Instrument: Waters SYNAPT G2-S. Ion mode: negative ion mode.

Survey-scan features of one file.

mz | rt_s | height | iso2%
339.199 | 592 | 4.0e4 | 4
221.155 | 592 | 3.7e4 | -
305.215 | 593 | 2.2e5 | 5
303.200 | 593 | 4.4e3 | -
489.276 | 593 | 4.1e3 | -
614.330 | 595 | 5.5e4 | 6
502.292 | 595 | 1.4e4 | -
526.293 | 595 | 7.5e3 | -
485.326 | 595 | 4.7e3 | -
293.211 | 596 | 5.5e3 | -
552.203 | 597 | 9.2e3 | -
520.265 | 597 | 4.0e3 | -
452.277 | 598 | 7.0e4 | -
697.355 | 598 | 6.7e4 | 6
590.345 | 598 | 3.6e4 | -
530.324 | 598 | 1.5e4 | -
807.390 | 598 | 6.6e3 | -
715.364 | 598 | 6.1e3 | 13
662.275 | 598 | 4.7e3 | -
255.233 | 599 | 6.2e3 | -
540.329 | 600 | 9.6e4 | 5
480.308 | 600 | 4.6e4 | -
612.259 | 600 | 9.4e3 | -
390.267 | 600 | 7.5e3 | 5
751.364 | 601 | 1.2e4 | -
821.406 | 601 | 8.1e3 | 19
526.292 | 601 | 3.7e3 | -
584.319 | 602 | 1.3e4 | -
802.557 | 604 | 1.2e5 | -
765.380 | 604 | 1.1e4 | 17
502.292 | 604 | 1.0e4 | -
590.344 | 606 | 1.2e4 | -
640.344 | 607 | 2.9e4 | 7
530.323 | 607 | 6.2e3 | -
725.383 | 607 | 4.1e3 | -
520.264 | 608 | 1.9e4 | -
643.317 | 608 | 1.1e4 | 11
906.565 | 608 | 3.8e3 | -
452.277 | 609 | 9.4e5 | 2
552.202 | 609 | 1.7e5 | 7
793.411 | 609 | 5.3e3 | -
947.606 | 610 | 3.6e4 | -
255.233 | 610 | 2.5e4 | -
578.218 | 610 | 5.8e3 | -
540.329 | 611 | 9.6e5 | 4
480.308 | 611 | 6.1e5 | 3
478.293 | 611 | 5.3e4 | -
612.259 | 611 | 3.5e4 | 10
1035.657 | 611 | 2.2e4 | -
281.248 | 611 | 5.1e3 | -
975.635 | 611 | 4.5e3 | -
973.622 | 611 | 4.3e3 | -
481.256 | 611 | 3.6e3 | -
800.541 | 612 | 9.9e3 | -
566.345 | 613 | 6.5e4 | 5
506.324 | 613 | 2.9e4 | -
638.274 | 613 | 4.4e3 | -
528.308 | 614 | 9.6e3 | 52
610.334 | 614 | 6.9e3 | 13
723.369 | 615 | 1.2e4 | -
619.316 | 617 | 1.1e4 | 12
379.315 | 619 | 1.5e5 | -
447.302 | 619 | 1.3e4 | -
1136.872 | 619 | 1.3e4 | -
425.320 | 619 | 7.3e3 | -
1138.881 | 619 | 4.1e3 | -
888.447 | 620 | 3.7e3 | -
478.293 | 621 | 7.7e5 | -
578.217 | 621 | 8.0e4 | 8
281.248 | 621 | 2.2e4 | -
546.279 | 621 | 1.2e4 | -
592.324 | 621 | 4.6e3 | -
638.274 | 623 | 9.3e3 | 12
436.282 | 623 | 5.8e3 | -
566.345 | 624 | 1.4e5 | 5
506.324 | 624 | 7.7e4 | 5
824.541 | 628 | 1.4e4 | -
861.433 | 628 | 3.7e3 | -
526.350 | 629 | 3.6e3 | -
249.150 | 630 | 2.1e4 | -
536.297 | 630 | 6.7e3 | 8
319.230 | 631 | 8.2e4 | -
524.297 | 631 | 2.2e4 | 7
624.349 | 633 | 6.7e3 | -
504.308 | 633 | 4.5e3 | -
632.354 | 635 | 5.6e3 | -
466.292 | 637 | 1.8e4 | -
642.360 | 637 | 4.3e3 | -
321.226 | 637 | 3.7e3 | -
828.572 | 640 | 2.1e4 | -
638.364 | 640 | 4.2e3 | -
554.344 | 641 | 1.2e4 | -
494.323 | 641 | 6.7e3 | -
829.575 | 643 | 1.0e4 | -
895.549 | 643 | 6.0e3 | -
275.201 | 644 | 5.0e3 | -
336.253 | 645 | 3.7e3 | -
894.545 | 646 | 1.1e4 | -
608.318 | 646 | 5.5e3 | 12
489.276 | 647 | 4.0e3 | -
642.360 | 650 | 4.9e4 | 6
836.414 | 650 | 9.4e3 | 29
804.568 | 652 | 2.7e4 | -
480.308 | 653 | 5.8e4 | 4
580.233 | 653 | 8.4e3 | -
283.264 | 654 | 4.5e3 | -
489.258 | 656 | 1.1e5 | 7
612.349 | 657 | 1.4e4 | 9
568.360 | 658 | 1.3e4 | -
508.339 | 658 | 6.2e3 | -
301.217 | 661 | 4.9e5 | -
924.556 | 661 | 5.9e4 | 22
928.587 | 661 | 4.7e4 | 15
890.460 | 661 | 3.9e4 | 24
736.489 | 661 | 3.7e4 | -
762.504 | 661 | 3.2e4 | -
257.227 | 661 | 3.0e4 | -
952.586 | 661 | 2.0e4 | 18
864.444 | 661 | 1.6e4 | -
817.498 | 661 | 1.2e4 | -
950.571 | 661 | 1.2e4 | -
922.576 | 661 | 9.8e3 | -
595.316 | 661 | 7.6e3 | -
712.489 | 661 | 7.5e3 | -
862.430 | 661 | 7.2e3 | -
816.440 | 661 | 6.4e3 | -
905.590 | 661 | 4.1e3 | -
805.573 | 663 | 9.5e3 | -
744.548 | 663 | 8.7e3 | -
480.308 | 666 | 6.7e5 | 3
580.233 | 666 | 8.0e4 | 7
277.217 | 666 | 4.3e4 | -
283.264 | 666 | 1.6e4 | -
621.332 | 666 | 1.0e4 | -
839.482 | 666 | 4.0e3 | -
573.206 | 669 | 4.2e3 | -
594.339 | 670 | 3.6e3 | -
568.360 | 673 | 7.7e4 | 4
508.339 | 673 | 4.7e4 | 5
489.276 | 673 | 1.1e4 | 7
826.556 | 673 | 1.1e4 | -
506.324 | 674 | 5.9e3 | -
904.587 | 675 | 8.3e3 | -
634.370 | 675 | 4.7e3 | -
271.228 | 675 | 3.9e3 | -
473.281 | 676 | 3.2e6 | 3
327.232 | 676 | 1.2e6 | 2
790.536 | 676 | 3.6e5 | 13
714.505 | 676 | 2.4e5 | 10
283.243 | 676 | 1.6e5 | 2
764.520 | 676 | 9.3e4 | -
814.430 | 676 | 2.1e4 | -
819.514 | 676 | 1.7e4 | 18
457.250 | 676 | 1.7e4 | 9
876.558 | 676 | 1.2e4 | -
899.580 | 676 | 8.6e3 | -
338.269 | 676 | 8.1e3 | -
229.196 | 676 | 6.9e3 | -
191.180 | 676 | 5.5e3 | -
253.217 | 683 | 1.6e4 | -
840.446 | 683 | 9.4e3 | -
303.233 | 684 | 7.3e5 | 2
259.243 | 684 | 1.2e4 | -
465.303 | 684 | 1.1e4 | 10
877.561 | 684 | 5.7e3 | -
352.285 | 685 | 4.7e3 | -
329.248 | 688 | 1.7e5 | -
279.233 | 691 | 9.9e5 | 1
766.536 | 691 | 2.6e5 | -
740.521 | 691 | 1.2e5 | -
768.545 | 691 | 3.8e4 | 8
760.489 | 691 | 3.2e4 | -
865.499 | 691 | 2.3e4 | 27
898.576 | 691 | 1.8e4 | -
793.550 | 691 | 1.0e4 | 11
902.572 | 691 | 6.7e3 | -
774.540 | 691 | 4.4e3 | 19
846.546 | 691 | 3.7e3 | 44
555.383 | 692 | 1.4e4 | 8
578.344 | 692 | 5.7e3 | -
329.248 | 698 | 1.8e4 | -
355.264 | 699 | 8.9e3 | -
305.248 | 701 | 5.1e4 | -
267.233 | 702 | 3.6e3 | -
419.179 | 709 | 4.5e3 | -
305.248 | 710 | 7.5e3 | -
331.264 | 711 | 1.1e4 | -
357.280 | 717 | 8.0e3 | -
299.259 | 717 | 3.7e3 | -
766.536 | 718 | 3.1e5 | 12
255.233 | 718 | 2.8e5 | 1
742.536 | 718 | 6.5e4 | 10
765.524 | 718 | 2.5e4 | -
786.505 | 718 | 1.7e4 | 21
722.510 | 718 | 1.6e4 | 15
746.510 | 718 | 1.2e4 | -
748.524 | 718 | 7.9e3 | -
355.158 | 718 | 7.2e3 | -
741.520 | 718 | 4.8e3 | -
793.554 | 718 | 3.7e3 | 25
